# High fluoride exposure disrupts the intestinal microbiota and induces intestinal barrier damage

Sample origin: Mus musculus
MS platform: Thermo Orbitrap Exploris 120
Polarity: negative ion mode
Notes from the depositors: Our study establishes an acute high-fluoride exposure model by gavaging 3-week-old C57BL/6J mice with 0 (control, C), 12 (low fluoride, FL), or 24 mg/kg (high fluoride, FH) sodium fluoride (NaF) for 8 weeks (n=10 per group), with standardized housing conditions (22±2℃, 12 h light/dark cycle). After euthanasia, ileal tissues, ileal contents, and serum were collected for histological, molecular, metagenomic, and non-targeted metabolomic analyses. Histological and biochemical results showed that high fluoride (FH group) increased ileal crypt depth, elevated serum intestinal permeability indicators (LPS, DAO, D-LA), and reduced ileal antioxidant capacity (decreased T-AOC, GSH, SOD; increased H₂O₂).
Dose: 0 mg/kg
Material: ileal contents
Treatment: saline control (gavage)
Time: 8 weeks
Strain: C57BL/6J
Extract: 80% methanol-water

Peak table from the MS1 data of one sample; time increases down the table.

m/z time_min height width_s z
111.0198 4.62 4.3e5 6 -
557.2059 4.62 4.2e5 2 -
977.4854 4.62 2.8e6 3 1
801.5503 4.62 9.4e5 2 1
481.3157 4.62 5.2e5 4 -
899.5512 4.63 2.4e6 2 1
515.3032 4.63 4.4e5 4 -
476.2703 4.63 4.1e5 2 -
423.2740 4.63 2.6e6 3 1
978.6284 4.63 2.4e6 2 1
555.2107 4.63 1.3e6 2 -
591.1886 4.63 6.8e5 2 1
297.6153 4.63 6.4e5 3 -
316.6319 4.63 5.4e5 3 -
540.2990 4.63 5.2e5 3 -
594.3624 4.63 4.5e5 3 -
537.2707 4.64 2.3e6 2 1
393.2636 4.64 2.2e6 2 1
600.3202 4.64 2.1e6 3 1
606.3191 4.64 1.4e6 2 1
501.2839 4.64 1.1e6 3 1
260.1082 4.64 1.1e6 3 -
508.3273 4.64 8.9e5 3 1
439.2688 4.64 8.9e5 2 -
175.0245 4.64 5.1e5 2 -
330.2360 4.64 5.0e5 3 -
465.3217 4.64 4.5e5 3 -
503.3369 4.64 4.3e5 3 -
670.2676 4.64 1.8e6 2 1
288.6188 4.64 1.6e6 3 2
536.3013 4.64 9.3e5 4 -
479.3191 4.64 8.0e5 5 -
506.3473 4.64 7.1e5 2 -
574.2862 4.64 7.0e5 2 -
112.9854 4.64 6.9e5 4 -
217.8534 4.64 6.8e5 2 -
305.1243 4.64 6.3e5 2 -
216.8533 4.65 3.2e6 15 -
197.8076 4.65 7.3e5 1 -
673.3155 4.65 6.2e5 3 -
195.8105 4.65 6.0e5 1 -
489.3210 4.65 5.0e5 1 -
295.6086 4.65 4.9e5 3 2
473.3262 4.65 4.5e5 1 -
279.7667 4.65 4.1e5 1 -
214.8588 4.65 3.9e5 3 -
897.5347 4.65 2.0e6 1 1
499.7518 4.65 1.4e6 1 2
809.5194 4.65 9.1e5 1 -
799.5365 4.65 7.6e5 1 -
374.1349 4.65 7.1e5 3 -
871.5789 4.65 6.9e5 2 1
578.2417 4.65 6.3e5 3 -
228.0094 4.65 4.2e5 2 -
523.1995 4.66 3.1e6 2 1
90.5055 4.66 2.7e6 3 -
847.5114 4.66 2.2e6 1 1
877.5106 4.66 1.3e6 2 1
893.5744 4.66 1.1e6 4 1
833.5177 4.66 1.0e6 3 -
112.8184 4.66 4.7e5 2 -
884.5885 4.66 4.6e5 1 -
90.1696 4.66 1.4e6 2 -
937.5696 4.66 1.2e6 3 -
485.2903 4.66 1.0e6 2 1
891.5602 4.66 8.3e5 2 1
703.8941 4.66 8.2e5 4 -
904.5605 4.66 6.4e5 2 -
503.1943 4.66 6.0e5 3 -
926.6351 4.66 5.9e5 1 -
877.5841 4.67 2.0e6 2 1
468.2596 4.67 1.3e6 3 1
931.4853 4.67 9.7e5 3 -
859.5559 4.67 8.7e5 3 -
90.8421 4.67 8.6e5 1 -
836.5340 4.67 6.3e5 3 -
203.3899 4.67 5.7e5 3 -
90.3932 4.67 2.1e6 3 -
132.9232 4.67 1.4e6 3 -
873.4818 4.67 9.9e5 3 1
814.0522 4.67 7.3e5 3 -
203.6408 4.67 4.8e5 1 -
915.4828 4.67 4.1e5 3 -
470.2752 4.68 2.2e6 3 1
611.4227 4.68 9.6e5 2 2
113.3221 4.68 9.5e5 3 -
879.5964 4.68 2.1e6 3 1
90.6750 4.68 1.3e6 2 -
933.4998 4.68 1.2e6 3 -
704.9014 4.68 1.1e6 4 2
875.4949 4.68 1.1e6 4 1
492.7620 4.68 6.1e5 3 -
453.5419 4.68 5.8e5 3 -
453.0348 4.68 5.6e5 3 -
962.6361 4.69 1.8e6 2 1
960.6198 4.69 1.2e6 3 1
855.0727 4.69 8.9e5 2 -
118.9266 4.69 8.3e5 10 -
505.2101 4.69 5.7e5 3 -
940.5878 4.69 4.7e5 4 -
